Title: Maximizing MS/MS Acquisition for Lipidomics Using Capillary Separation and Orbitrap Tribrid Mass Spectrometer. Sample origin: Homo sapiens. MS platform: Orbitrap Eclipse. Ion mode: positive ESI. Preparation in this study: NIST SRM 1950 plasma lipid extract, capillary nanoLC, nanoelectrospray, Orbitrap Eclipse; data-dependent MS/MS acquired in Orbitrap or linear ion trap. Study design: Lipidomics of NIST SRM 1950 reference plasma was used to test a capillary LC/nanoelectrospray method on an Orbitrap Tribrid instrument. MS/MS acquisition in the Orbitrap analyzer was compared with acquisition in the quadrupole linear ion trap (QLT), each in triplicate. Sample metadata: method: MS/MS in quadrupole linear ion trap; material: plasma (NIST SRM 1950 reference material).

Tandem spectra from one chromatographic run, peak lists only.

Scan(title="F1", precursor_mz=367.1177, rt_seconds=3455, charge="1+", data=[(56.9420, 10), (58.9410, 19), (69.0570, 3), (73.0040, 3), (84.9991, 18), (91.0560, 3), (119.9541, 5), (128.1691, 3), (137.0611, 5), (155.1401, 4), (199.1960, 4), (226.0090, 57), (243.9630, 100), (252.8950, 3), (260.9540, 5), (261.9911, 5), (285.3111, 4), (305.1120, 3), (307.1970, 4), (308.9940, 4), (321.1390, 3), (349.1450, 11)])

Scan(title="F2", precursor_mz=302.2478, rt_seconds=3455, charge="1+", data=[(57.0170, 6), (66.9790, 3), (69.0151, 2), (71.0440, 3), (81.1161, 3), (82.9751, 4), (85.0410, 3), (92.9630, 4), (95.0291, 3), (98.9970, 100), (102.1151, 7), (109.1131, 4), (113.0100, 2), (117.1400, 2), (120.9870, 3), (123.0301, 3), (133.1660, 3), (141.0211, 7), (162.0411, 3), (163.0110, 6), (213.0740, 14)])

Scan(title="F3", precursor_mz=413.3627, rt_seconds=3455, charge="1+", data=[(56.9471, 38), (68.8960, 11), (70.9650, 24), (83.0240, 13), (85.0901, 50), (100.9810, 50), (111.1230, 52), (115.0171, 12), (129.0840, 33), (142.0240, 13), (147.0810, 11), (170.9661, 35), (182.1500, 14), (189.1151, 20), (203.1441, 12), (211.0981, 16), (219.0960, 13), (254.1050, 12), (301.1290, 100), (307.1410, 26), (348.8780, 11), (373.3521, 14)])

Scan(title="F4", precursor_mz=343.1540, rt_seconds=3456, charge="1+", data=[(56.9720, 8), (70.9541, 6), (73.0810, 53), (74.9381, 16), (91.0820, 46), (93.0200, 14), (100.9691, 10), (105.0740, 48), (115.0090, 8), (137.0550, 7), (143.0951, 17), (163.0840, 100), (201.1121, 7), (202.0831, 13), (220.0511, 11), (236.0031, 7), (249.1240, 6), (283.2060, 7), (284.8390, 6), (324.9861, 6), (325.3180, 7), (326.8130, 15)])

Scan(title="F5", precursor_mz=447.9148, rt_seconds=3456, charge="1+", data=[(73.0751, 16), (91.1290, 25), (99.0000, 100), (149.0800, 26), (150.0010, 14), (150.9600, 11), (151.9810, 9), (167.0630, 9), (208.8530, 48), (210.8841, 16), (235.0440, 8), (238.0621, 8), (308.1060, 9), (321.0750, 23), (342.0100, 8), (344.0661, 10), (360.0311, 25), (360.7280, 16), (361.0830, 17), (361.9610, 67), (419.8310, 8), (432.3811, 7)])

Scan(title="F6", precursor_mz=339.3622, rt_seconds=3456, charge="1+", data=[(56.9290, 94), (69.0050, 100), (71.0320, 45), (83.0820, 54), (85.0991, 44), (95.0720, 15), (97.0810, 63), (99.0370, 15), (100.9280, 20), (111.0321, 67), (135.1670, 16), (155.0780, 23), (165.0471, 25), (177.2151, 22), (228.7361, 16), (257.2580, 16), (261.1220, 22), (279.0970, 22), (292.9590, 26), (293.8621, 19), (311.3070, 23), (321.2780, 22)])

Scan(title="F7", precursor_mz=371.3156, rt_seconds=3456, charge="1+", data=[(73.0260, 67), (91.0010, 57), (93.0941, 11), (101.0610, 13), (111.0351, 24), (111.9960, 9), (129.1420, 15), (130.0910, 12), (147.0830, 9), (148.8730, 10), (151.0720, 11), (169.0141, 13), (187.1170, 10), (270.9411, 27), (284.9311, 30), (286.0930, 11), (287.0230, 100), (301.0420, 12), (354.7810, 14), (355.1490, 18), (356.9150, 32), (357.3231, 15)])

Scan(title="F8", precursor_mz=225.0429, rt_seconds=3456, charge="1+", data=[(54.9790, 100), (56.9700, 3), (69.0640, 2), (72.9550, 20), (83.0471, 50), (84.9871, 4), (94.9741, 3), (100.0770, 2), (107.0240, 3), (121.0710, 2), (209.1180, 3)])

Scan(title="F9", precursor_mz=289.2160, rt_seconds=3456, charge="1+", data=[(56.9510, 39), (70.9801, 25), (99.0100, 100), (109.1320, 21), (118.9840, 13), (125.0980, 14), (149.1680, 14), (151.1741, 22), (163.0950, 23), (167.0891, 14), (171.2010, 23), (187.1790, 36), (203.1890, 32), (217.0800, 16), (219.2560, 20), (219.8480, 36), (226.9480, 17), (229.0810, 50), (243.1760, 32), (270.7570, 26), (271.1750, 36), (272.0811, 17)])

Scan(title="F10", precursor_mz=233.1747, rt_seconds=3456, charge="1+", data=[(57.0211, 100), (69.0470, 24), (84.9171, 54), (101.0091, 25), (107.0590, 35), (109.1200, 24), (121.0280, 26), (123.0120, 17), (129.1161, 27), (131.0020, 26), (135.0670, 29), (144.8960, 34), (155.0931, 17), (159.0271, 32), (162.8881, 31), (172.9600, 36), (174.9930, 24), (177.0810, 19), (186.9870, 39), (212.9430, 17), (216.9670, 33), (218.9640, 64)])

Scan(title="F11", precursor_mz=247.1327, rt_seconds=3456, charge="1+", data=[(55.0160, 9), (56.9810, 14), (58.9580, 11), (68.9720, 15), (85.0561, 13), (85.9740, 8), (97.0330, 12), (107.1060, 14), (115.0000, 20), (136.9811, 14), (140.0230, 16), (144.9461, 10), (146.9260, 8), (160.9681, 11), (162.9350, 37), (177.0680, 13), (187.1040, 11), (201.1110, 15), (217.0880, 7), (219.0910, 19), (224.0700, 100), (228.9501, 21)])

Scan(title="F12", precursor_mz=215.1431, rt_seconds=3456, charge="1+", data=[(54.9560, 22), (56.9660, 9), (69.0280, 11), (72.9660, 9), (80.9861, 8), (95.1131, 8), (98.9710, 10), (100.0550, 55), (105.0240, 8), (121.0600, 78), (123.0630, 13), (127.1480, 9), (128.0480, 25), (130.9630, 8), (145.1070, 13), (159.0431, 14), (167.9430, 7), (169.0451, 7), (173.0740, 6), (179.9700, 16), (186.9541, 9), (215.1461, 100)])

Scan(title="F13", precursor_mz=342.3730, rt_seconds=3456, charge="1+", data=[(54.9400, 16), (56.9250, 26), (69.0980, 7), (70.9270, 15), (73.0050, 19), (83.0111, 17), (85.0800, 10), (91.0061, 21), (99.0900, 100), (100.0890, 35), (111.1391, 10), (121.0110, 6), (124.9920, 5), (150.8050, 6), (204.9561, 8), (225.2300, 6), (240.1160, 5), (256.2640, 7), (270.2060, 11), (308.2870, 5), (324.2910, 10), (326.9850, 5)])

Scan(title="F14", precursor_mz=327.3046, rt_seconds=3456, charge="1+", data=[(56.9591, 10), (67.0310, 3), (71.0000, 5), (89.0940, 3), (95.0310, 5), (99.0010, 100), (113.0000, 5), (117.0820, 3), (121.0251, 3), (123.0840, 3), (151.8970, 4), (152.9980, 17), (170.9210, 3), (175.0640, 14), (185.8961, 3), (215.1490, 7), (228.0300, 10), (229.0990, 10), (233.0890, 47), (251.0921, 24), (269.1080, 3), (309.0250, 4)])

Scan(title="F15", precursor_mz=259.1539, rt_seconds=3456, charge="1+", data=[(54.9761, 45), (57.0450, 71), (58.0080, 32), (69.0031, 26), (81.0110, 24), (83.0430, 23), (95.0380, 46), (98.9770, 53), (105.0340, 26), (111.0850, 75), (129.0630, 70), (159.0480, 100), (160.8680, 37), (163.2000, 32), (175.1330, 38), (185.1100, 26), (203.0750, 31), (213.0320, 53), (214.9320, 88), (216.7810, 38), (217.2120, 88), (230.8211, 27)])

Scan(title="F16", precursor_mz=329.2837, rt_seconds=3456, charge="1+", data=[(57.0660, 3), (68.9400, 5), (98.9761, 100), (170.8570, 3), (175.0010, 7), (177.0060, 5), (187.1720, 7), (220.8861, 8), (222.0150, 11), (225.0341, 4), (225.9910, 4), (238.9220, 5), (240.1720, 15), (250.9430, 4), (255.1900, 2), (269.2550, 3), (282.9431, 2), (311.1421, 5)])

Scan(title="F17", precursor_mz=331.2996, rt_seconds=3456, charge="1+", data=[(55.0600, 7), (56.9771, 7), (68.9460, 4), (73.0861, 11), (81.0701, 4), (91.0431, 8), (92.0230, 9), (99.0281, 100), (101.0390, 5), (109.1111, 4), (148.8960, 3), (149.9100, 6), (171.1741, 4), (176.9931, 8), (185.0090, 4), (203.0920, 6), (223.1420, 4), (229.1291, 10), (241.1890, 5), (271.0100, 7), (303.0060, 5), (313.1990, 6)])

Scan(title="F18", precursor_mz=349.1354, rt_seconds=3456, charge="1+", data=[(56.9640, 26), (58.9701, 7), (69.0520, 4), (84.0430, 8), (98.8950, 11), (100.0860, 11), (137.0821, 5), (147.0460, 100), (148.9860, 31), (198.8351, 6), (202.9770, 7), (223.1130, 6), (229.0181, 36), (231.0951, 6), (257.9860, 5), (261.0470, 6), (271.2560, 5), (291.2341, 6), (302.9880, 8), (307.2820, 4), (314.3831, 4), (331.1920, 18)])

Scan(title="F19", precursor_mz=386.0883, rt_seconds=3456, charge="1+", data=[(72.9730, 33), (90.9790, 43), (98.9881, 24), (149.0220, 57), (161.9460, 39), (167.0060, 48), (217.9690, 23), (221.1500, 29), (222.1261, 25), (223.0540, 70), (225.0760, 94), (226.0800, 82), (226.9120, 100), (227.2540, 72), (239.0280, 42), (240.9471, 55), (245.9830, 68), (263.9800, 26), (282.9571, 26), (297.2000, 45), (299.0250, 50), (301.0300, 49)])

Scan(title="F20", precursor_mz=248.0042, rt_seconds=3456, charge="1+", data=[(57.0340, 48), (58.9120, 14), (71.0181, 17), (87.0180, 16), (110.1050, 20), (110.9900, 18), (113.9940, 15), (115.8481, 23), (133.9131, 36), (136.0741, 13), (161.9340, 25), (163.9200, 100), (165.8281, 15), (167.8261, 17), (176.9971, 16), (178.0301, 17), (202.0281, 22), (203.2160, 14), (220.0421, 55), (224.8731, 37), (225.1901, 23), (228.2050, 15)])

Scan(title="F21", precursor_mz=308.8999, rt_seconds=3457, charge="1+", data=[(58.9511, 100), (91.0180, 5), (95.1271, 4), (117.0420, 8), (123.0450, 5), (137.0471, 3), (150.8761, 2), (193.0390, 4), (215.2190, 3), (229.0170, 3), (230.9721, 2), (290.7411, 6)])

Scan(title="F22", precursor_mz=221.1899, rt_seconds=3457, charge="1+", data=[(56.9651, 3), (72.9861, 80), (75.0160, 3), (91.0561, 100), (95.0530, 5), (104.9560, 3), (123.1190, 3), (137.0600, 3), (161.0180, 2), (179.0870, 5), (207.1120, 3)])

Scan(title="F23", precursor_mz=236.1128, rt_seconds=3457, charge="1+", data=[(44.9110, 4), (56.0230, 8), (56.9451, 30), (57.9240, 11), (58.8981, 2), (76.9100, 4), (87.1211, 2), (95.0390, 14), (102.0890, 5), (104.1390, 9), (105.0420, 5), (107.0410, 3), (132.9650, 3), (141.0000, 18), (158.9570, 4), (175.9380, 2), (179.0930, 10), (180.1530, 25), (194.1021, 2), (208.0561, 4), (219.0820, 38), (236.1131, 100)])

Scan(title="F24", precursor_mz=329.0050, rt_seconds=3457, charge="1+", data=[(57.0270, 4), (68.8821, 7), (90.9891, 100), (99.0010, 26), (105.0291, 4), (109.0520, 4), (148.9670, 58), (165.0831, 3), (174.9781, 5), (187.1701, 5), (201.0161, 8), (215.0351, 3), (223.1100, 11), (224.9340, 3), (225.8861, 4), (227.0360, 4), (234.8910, 6), (239.0741, 6), (241.0980, 32), (272.0610, 5), (283.9061, 8), (302.0930, 4)])

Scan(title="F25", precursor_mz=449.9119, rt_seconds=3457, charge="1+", data=[(70.0050, 9), (74.9370, 8), (91.0350, 15), (98.9150, 100), (101.0550, 8), (141.1070, 9), (173.0861, 7), (184.1170, 8), (199.1880, 8), (211.1621, 15), (285.3330, 7), (319.0800, 14), (320.7950, 34), (323.0471, 32), (337.0340, 9), (355.3391, 37), (361.9380, 8), (363.8120, 8), (364.1571, 7), (391.1210, 8), (405.4680, 10), (415.2650, 6)])

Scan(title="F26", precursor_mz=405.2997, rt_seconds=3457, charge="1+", data=[(56.9810, 62), (71.0050, 97), (121.1531, 30), (149.0161, 69), (166.8991, 23), (221.1360, 20), (222.1110, 36), (222.9831, 19), (225.0910, 48), (226.0260, 47), (226.9420, 51), (227.2790, 29), (228.1561, 100), (238.9621, 23), (241.7780, 26), (242.1610, 51), (296.1831, 33), (297.0781, 53), (298.1050, 86), (300.0961, 36), (301.9660, 58), (344.8281, 22)])

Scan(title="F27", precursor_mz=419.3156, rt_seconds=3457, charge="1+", data=[(56.9440, 36), (70.9690, 25), (83.8790, 6), (85.1100, 11), (86.0081, 6), (109.0540, 14), (120.1230, 9), (129.0901, 6), (147.1670, 7), (148.9690, 18), (149.8850, 17), (150.9300, 13), (171.0681, 100), (172.0130, 80), (194.8520, 6), (212.9080, 6), (221.1330, 5), (257.1990, 5), (262.9751, 7), (269.2381, 5), (302.7430, 6), (326.9571, 6)])

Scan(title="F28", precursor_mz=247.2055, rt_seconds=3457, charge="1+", data=[(57.0551, 13), (58.9180, 15), (72.0961, 10), (72.9551, 26), (95.0821, 13), (97.0300, 9), (112.9381, 12), (114.9531, 12), (121.1520, 14), (132.1200, 9), (132.9091, 13), (140.0450, 21), (144.8830, 11), (163.0661, 30), (172.9990, 12), (174.9150, 15), (187.0201, 16), (188.9880, 10), (201.0041, 18), (219.0680, 36), (224.0460, 100), (229.1790, 16)])

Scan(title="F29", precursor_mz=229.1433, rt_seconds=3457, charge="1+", data=[(56.9491, 16), (69.0330, 24), (70.0670, 24), (88.0441, 20), (100.0090, 100), (101.0350, 91), (107.0571, 24), (108.0671, 16), (113.0900, 28), (113.9381, 24), (115.0831, 16), (116.0031, 17), (120.9991, 16), (141.9221, 17), (148.0500, 26), (149.0830, 16), (153.0750, 14), (156.1801, 17), (184.1870, 20), (202.0800, 50), (212.1271, 26), (220.0191, 14)])

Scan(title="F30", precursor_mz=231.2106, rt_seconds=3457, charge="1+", data=[(54.9040, 48), (56.9770, 78), (68.9610, 57), (80.9661, 78), (94.9790, 65), (97.0470, 73), (101.0241, 45), (105.1260, 52), (109.0211, 67), (114.9740, 54), (117.0051, 58), (119.0820, 84), (121.1221, 64), (133.1180, 92), (147.0790, 72), (149.0321, 58), (155.1350, 46), (171.1250, 55), (174.9151, 96), (185.2100, 54), (203.1150, 66), (213.0610, 100)])

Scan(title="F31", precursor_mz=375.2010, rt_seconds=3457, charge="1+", data=[(72.9900, 37), (86.0340, 27), (99.0370, 100), (128.9701, 61), (135.0441, 28), (151.0390, 25), (153.0100, 23), (158.9370, 23), (162.9821, 30), (199.0650, 25), (214.1211, 24), (251.7480, 28), (267.0060, 21), (278.2261, 22), (287.2811, 46), (289.0990, 32), (291.0611, 30), (332.9510, 22), (356.8600, 25), (357.2630, 28), (358.7831, 35), (359.1510, 34)])

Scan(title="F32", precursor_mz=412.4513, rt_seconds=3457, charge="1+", data=[(56.9420, 72), (58.8921, 58), (69.0450, 30), (84.9751, 29), (87.0990, 100), (110.9581, 23), (154.9571, 21), (176.8620, 26), (184.0810, 36), (202.0390, 43), (209.9340, 32), (219.2720, 29), (220.9090, 22), (274.0291, 19), (298.1690, 24), (325.9380, 25), (328.1250, 77), (337.0321, 23), (362.6870, 37), (368.9501, 19), (370.1990, 24), (382.1420, 29)])

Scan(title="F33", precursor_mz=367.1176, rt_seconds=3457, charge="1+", data=[(54.9511, 4), (58.9730, 20), (60.0781, 4), (84.9020, 21), (85.9251, 5), (87.0551, 8), (101.0721, 100), (150.0010, 5), (162.8290, 4), (168.9250, 4), (178.0411, 5), (200.2321, 3), (225.8000, 4), (226.1850, 11), (227.0160, 16), (243.7500, 7), (244.2240, 16), (244.9670, 27), (263.2271, 9), (266.1031, 10), (280.7830, 3), (338.2610, 3)])

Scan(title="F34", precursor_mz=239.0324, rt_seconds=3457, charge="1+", data=[(56.9460, 26), (58.9750, 10), (68.9810, 13), (71.0760, 9), (72.9280, 18), (80.9890, 12), (83.0670, 9), (84.9311, 11), (89.0530, 40), (91.0250, 82), (105.0840, 39), (109.1090, 23), (111.0700, 9), (119.0330, 11), (123.1360, 23), (133.1090, 15), (136.9961, 8), (151.1151, 7), (162.9870, 14), (164.9870, 7), (216.0750, 7), (221.0941, 100)])

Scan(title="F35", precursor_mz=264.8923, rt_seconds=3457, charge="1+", data=[(56.9550, 62), (59.0380, 76), (69.0760, 47), (83.0410, 26), (89.0220, 26), (94.8630, 27), (97.0990, 25), (108.9961, 30), (121.1560, 77), (132.8581, 26), (135.1091, 65), (149.0181, 54), (159.0060, 38), (161.0520, 35), (163.0780, 58), (163.7951, 38), (167.1010, 27), (204.9461, 26), (208.9450, 53), (220.0201, 30), (223.1561, 37), (247.2431, 100)])

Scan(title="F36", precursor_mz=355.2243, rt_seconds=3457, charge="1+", data=[(57.0630, 3), (66.9740, 2), (72.9501, 58), (75.0181, 3), (91.0471, 75), (268.9670, 19), (285.0310, 100), (295.0601, 2), (339.1640, 2)])

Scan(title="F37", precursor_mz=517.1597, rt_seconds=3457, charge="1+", data=[(72.9850, 13), (91.1040, 30), (112.8820, 5), (133.0951, 6), (149.1020, 12), (168.9690, 5), (221.0060, 93), (225.0990, 68), (227.0131, 11), (239.1150, 100), (280.1171, 6), (295.1860, 16), (301.0030, 5), (354.8080, 5), (355.1360, 7), (358.8270, 10), (364.2161, 5), (428.7680, 11), (440.1740, 6), (464.0650, 5), (480.9761, 7), (488.8780, 5)])

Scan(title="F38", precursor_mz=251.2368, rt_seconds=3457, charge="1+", data=[(56.9870, 11), (59.0031, 100), (80.9810, 2), (95.0280, 9), (98.8650, 21), (116.9310, 2), (120.0830, 9), (123.0071, 2), (133.0810, 3), (148.9410, 26), (152.9430, 7), (175.0250, 3), (177.1381, 4), (191.1271, 2), (194.9720, 2), (205.1790, 2), (228.1060, 4), (233.0040, 8)])

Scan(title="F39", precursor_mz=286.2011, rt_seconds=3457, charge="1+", data=[(56.9660, 35), (71.0091, 16), (85.0010, 17), (125.0070, 18), (144.8860, 40), (153.1240, 11), (160.0861, 12), (160.9320, 38), (162.9170, 100), (171.0180, 10), (173.0531, 10), (178.8610, 10), (216.9131, 48), (218.9760, 100), (226.1521, 10), (234.9411, 11), (243.9420, 15), (244.7740, 21), (245.2130, 10), (251.1241, 14), (262.9770, 31), (269.8040, 18)])

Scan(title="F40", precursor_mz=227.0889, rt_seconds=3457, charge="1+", data=[(42.9131, 3), (56.9601, 6), (68.9760, 7), (71.0040, 5), (73.0581, 36), (78.9670, 2), (83.1121, 100), (84.8760, 7), (93.0080, 2), (95.0560, 7), (97.1100, 5), (100.1030, 4), (107.1020, 4), (109.0250, 4), (111.0630, 2), (118.9711, 3), (120.1030, 4), (121.1140, 6), (123.1610, 5), (153.0551, 3), (167.1731, 3), (208.9671, 5)])

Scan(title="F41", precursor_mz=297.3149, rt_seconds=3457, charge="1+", data=[(54.9420, 65), (55.9230, 35), (56.9361, 95), (57.9620, 43), (70.0180, 36), (72.9200, 37), (80.9610, 37), (83.0111, 36), (87.1211, 60), (88.0501, 40), (92.0020, 76), (99.0530, 71), (140.0500, 36), (225.1971, 42), (225.9951, 99), (226.7461, 35), (227.1770, 91), (227.9211, 100), (229.1061, 45), (229.8130, 43), (238.1540, 53), (284.2150, 88)])

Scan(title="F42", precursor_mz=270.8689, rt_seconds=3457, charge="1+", data=[(54.9930, 54), (80.9631, 27), (84.9360, 20), (87.9850, 45), (98.8780, 47), (100.0210, 26), (106.9761, 20), (109.1090, 41), (110.8721, 25), (123.1650, 21), (130.0581, 28), (142.0240, 56), (147.1290, 22), (148.9850, 42), (171.1910, 21), (198.9380, 22), (199.9370, 20), (200.9801, 20), (215.0840, 22), (228.8860, 100), (235.0031, 21), (253.0941, 22)])

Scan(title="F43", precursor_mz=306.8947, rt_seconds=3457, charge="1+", data=[(56.9040, 49), (73.0561, 44), (89.0460, 15), (90.9760, 54), (101.1141, 100), (115.1511, 24), (121.0831, 20), (129.0510, 27), (157.0731, 12), (167.8090, 14), (171.1450, 25), (175.0600, 13), (182.1671, 12), (217.9701, 17), (220.0450, 34), (221.2530, 19), (226.1030, 14), (248.0100, 22), (256.2620, 17), (267.1900, 15), (284.8311, 25), (291.0060, 15)])

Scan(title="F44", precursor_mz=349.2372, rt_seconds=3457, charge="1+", data=[(56.9680, 16), (58.9420, 8), (70.9990, 4), (81.0961, 6), (95.1070, 3), (98.9000, 5), (119.1020, 7), (121.0450, 7), (136.9580, 7), (146.9850, 100), (148.9530, 14), (157.1261, 5), (185.2031, 5), (201.0271, 3), (203.0661, 3), (213.1021, 6), (229.0130, 24), (245.2700, 5), (272.7890, 3), (285.3540, 4), (306.8990, 3), (331.1560, 8)])

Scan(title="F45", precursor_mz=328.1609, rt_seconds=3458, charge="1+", data=[(71.0420, 4), (72.9110, 7), (84.0960, 4), (90.9370, 3), (98.9580, 20), (153.0600, 3), (154.0081, 7), (170.9941, 4), (221.0130, 79), (225.0590, 35), (226.7800, 5), (227.2100, 3), (229.0891, 7), (230.1160, 4), (233.1100, 6), (234.0550, 3), (238.3011, 6), (239.0560, 100), (241.0020, 4), (243.1441, 3), (251.9600, 10), (284.0360, 3)])

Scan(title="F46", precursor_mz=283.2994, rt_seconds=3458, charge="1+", data=[(54.9390, 10), (88.0220, 34), (142.0531, 100)])

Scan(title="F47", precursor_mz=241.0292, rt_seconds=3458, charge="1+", data=[(55.0201, 47), (57.0121, 100), (68.9631, 90), (71.0280, 31), (81.0380, 21), (83.0880, 72), (85.0481, 22), (91.0800, 23), (95.1051, 29), (97.0621, 26), (100.0950, 23), (105.0041, 41), (106.9771, 21), (109.0670, 53), (114.1200, 29), (123.0041, 32), (158.9330, 27), (185.0990, 33), (197.0410, 46), (212.9060, 27), (222.9460, 30), (223.2731, 40)])

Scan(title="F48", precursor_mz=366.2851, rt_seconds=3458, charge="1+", data=[(56.8941, 100), (58.9850, 56), (82.9540, 10), (88.0201, 31), (97.0441, 16), (101.0281, 59), (115.1331, 28), (117.0710, 17), (122.8961, 12), (142.1550, 10), (157.1060, 42), (215.1531, 9), (224.9020, 10), (228.2120, 16), (233.2090, 12), (268.0121, 26), (282.0170, 11), (289.1631, 10), (302.8900, 9), (304.9030, 11), (306.0831, 10), (331.2201, 29)])

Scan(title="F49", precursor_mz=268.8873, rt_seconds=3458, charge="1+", data=[(54.9201, 31), (56.9000, 2), (80.9400, 4), (83.0871, 2), (99.0431, 100), (125.0900, 2), (213.1481, 2)])

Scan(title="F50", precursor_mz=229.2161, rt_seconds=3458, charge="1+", data=[(55.0011, 9), (57.0550, 5), (66.9670, 3), (68.9950, 20), (72.9250, 3), (81.0500, 2), (83.0031, 5), (87.9590, 9), (95.0890, 7), (96.9311, 4), (100.0720, 100), (101.0100, 5), (105.0440, 4), (108.0870, 18), (114.1200, 13), (115.0331, 9), (123.0390, 3), (141.9910, 4), (146.9770, 3), (150.9781, 10), (201.0890, 4), (211.1310, 2)])

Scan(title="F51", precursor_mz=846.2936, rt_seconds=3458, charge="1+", data=[(90.9990, 32), (149.0110, 48), (166.9910, 34), (221.0961, 72), (224.8160, 21), (225.2070, 65), (239.0910, 100), (294.9600, 61), (298.9410, 47), (355.1360, 25), (369.1070, 30), (415.7360, 22), (420.0120, 16), (453.4480, 15), (463.9430, 27), (506.0690, 14), (543.3530, 16), (586.2580, 26), (596.3680, 30), (729.7440, 38), (782.3010, 18), (828.1461, 24)])

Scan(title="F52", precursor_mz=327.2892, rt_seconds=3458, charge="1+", data=[(56.9160, 9), (58.8951, 3), (67.0000, 3), (81.0810, 3), (83.0670, 3), (85.0411, 3), (95.1220, 10), (98.9840, 100), (104.9431, 2), (109.0100, 4), (113.1520, 4), (152.0010, 5), (152.9780, 18), (160.9410, 3), (170.8910, 3), (174.9391, 14), (215.1081, 6), (229.0541, 12), (233.0201, 25), (251.0401, 18), (299.0680, 3), (309.0750, 5)])

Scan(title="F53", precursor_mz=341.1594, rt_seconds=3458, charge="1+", data=[(54.9421, 8), (57.0301, 28), (71.0270, 10), (72.0120, 6), (72.9480, 91), (74.0950, 32), (84.8990, 17), (90.9560, 100), (92.0300, 41), (98.9951, 52), (100.0830, 26), (111.1280, 6), (137.0860, 8), (142.8211, 8), (151.1100, 8), (201.8120, 6), (218.2320, 8), (245.1430, 6), (263.2600, 7), (324.3880, 7), (324.9571, 7), (325.9741, 35)])

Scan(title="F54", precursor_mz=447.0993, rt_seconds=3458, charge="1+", data=[(56.9520, 23), (71.0630, 18), (73.0370, 20), (74.0450, 5), (85.0970, 19), (91.0640, 20), (99.0940, 28), (100.0720, 8), (148.9641, 100), (150.9510, 5), (167.0360, 14), (223.1261, 7), (225.0240, 10), (227.1450, 5), (241.0651, 5), (325.0370, 5), (327.0720, 5), (343.0470, 10), (358.9971, 22), (359.8990, 8), (360.2070, 8), (360.9980, 80)])

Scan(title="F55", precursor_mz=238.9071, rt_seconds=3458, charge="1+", data=[(57.0290, 14), (58.9330, 13), (73.0020, 26), (80.9890, 9), (85.0470, 11), (89.1030, 28), (90.9890, 65), (95.0701, 10), (97.1341, 5), (105.1380, 30), (109.0450, 8), (123.1020, 14), (133.0291, 14), (137.1080, 12), (149.1131, 12), (160.9850, 5), (163.0231, 7), (165.1040, 8), (175.2201, 7), (178.9431, 5), (211.0710, 8), (221.0880, 100)])

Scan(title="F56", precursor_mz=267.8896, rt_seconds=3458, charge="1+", data=[(58.9701, 60), (72.9490, 24), (84.9201, 32), (86.0521, 36), (89.0021, 29), (98.9481, 27), (105.9720, 33), (137.8980, 22), (184.0050, 24), (185.9690, 27), (196.9391, 29), (198.1451, 34), (204.0081, 40), (207.8910, 27), (210.7670, 36), (211.0930, 100), (213.8750, 60), (219.8920, 22), (226.0171, 50), (244.7860, 55), (249.7490, 33), (267.8871, 85)])

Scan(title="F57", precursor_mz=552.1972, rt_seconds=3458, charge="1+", data=[(72.9770, 12), (149.0880, 31), (150.9951, 15), (166.9760, 31), (220.8760, 44), (221.1970, 45), (222.1310, 37), (223.1330, 77), (225.0650, 79), (227.0230, 52), (239.0860, 100), (240.0600, 53), (241.0750, 75), (295.1300, 41), (297.0910, 62), (299.0651, 41), (299.9880, 16), (301.0060, 42), (315.0460, 12), (355.0070, 21), (370.3620, 12), (371.1510, 66)])

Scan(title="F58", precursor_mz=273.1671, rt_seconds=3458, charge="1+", data=[(44.9650, 34), (56.9290, 100), (69.0311, 28), (81.1140, 36), (82.9090, 25), (105.0190, 59), (106.9980, 25), (109.1480, 23), (120.9240, 35), (123.0860, 60), (132.9980, 27), (161.1090, 29), (163.1240, 27), (174.9591, 25), (179.1421, 30), (188.8820, 24), (201.1220, 35), (205.1890, 33), (217.1131, 23), (228.9880, 29), (231.0560, 23), (257.0980, 64)])

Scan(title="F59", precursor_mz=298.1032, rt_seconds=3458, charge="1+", data=[(55.9641, 10), (56.9791, 21), (73.0540, 23), (80.9400, 11), (86.9711, 17), (91.0501, 13), (92.0560, 14), (93.0070, 17), (99.0860, 31), (121.1400, 12), (141.9030, 10), (181.9891, 17), (185.1490, 11), (216.9560, 10), (224.1360, 10), (225.1520, 11), (226.1400, 40), (226.9661, 44), (228.0720, 100), (238.9551, 15), (281.9220, 27), (283.8630, 22)])

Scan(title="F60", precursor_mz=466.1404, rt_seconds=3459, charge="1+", data=[(86.0930, 10), (143.0531, 10), (166.8400, 12), (185.2181, 10), (224.8520, 15), (225.1850, 15), (307.9771, 11), (320.3150, 13), (340.1140, 14), (343.1640, 15), (344.9080, 14), (345.2310, 16), (360.3430, 11), (360.8690, 19), (361.2751, 12), (362.2050, 22), (362.9570, 100), (363.8170, 13), (413.7711, 11), (432.8830, 10), (433.2640, 35), (447.8620, 13)])

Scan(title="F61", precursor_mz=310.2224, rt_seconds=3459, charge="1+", data=[(56.9871, 20), (59.0290, 49), (60.0000, 12), (70.9030, 4), (86.9321, 5), (94.9560, 4), (97.0510, 10), (101.0610, 100), (102.9791, 5), (107.0160, 7), (117.0640, 6), (124.9420, 3), (125.9990, 4), (151.1221, 5), (181.0140, 9), (191.1670, 4), (198.1900, 6), (209.0171, 9), (263.9860, 4), (265.1360, 15), (269.8070, 4), (275.1690, 4)])

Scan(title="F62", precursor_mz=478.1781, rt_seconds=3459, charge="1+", data=[(148.9911, 53), (151.0050, 23), (166.9300, 47), (168.9160, 26), (221.0810, 42), (222.0880, 32), (223.0810, 65), (225.1050, 58), (226.0260, 32), (227.0271, 63), (239.0660, 79), (240.0820, 34), (241.0700, 61), (283.0380, 23), (295.0960, 33), (296.1400, 25), (297.1010, 76), (299.0740, 34), (300.0081, 29), (301.0381, 75), (369.2070, 19), (371.0800, 100)])

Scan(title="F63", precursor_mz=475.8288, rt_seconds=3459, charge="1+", data=[(72.9991, 9), (91.0180, 7), (148.9810, 40), (166.9601, 39), (221.0670, 72), (223.0011, 2), (224.9651, 73), (227.0101, 12), (238.1660, 4), (239.0560, 100), (281.1100, 15), (283.1141, 3), (285.0981, 4), (295.0240, 72), (298.2840, 3), (299.0800, 72), (313.0220, 8), (313.3451, 3), (355.1360, 15), (369.1300, 70), (386.8070, 2)])
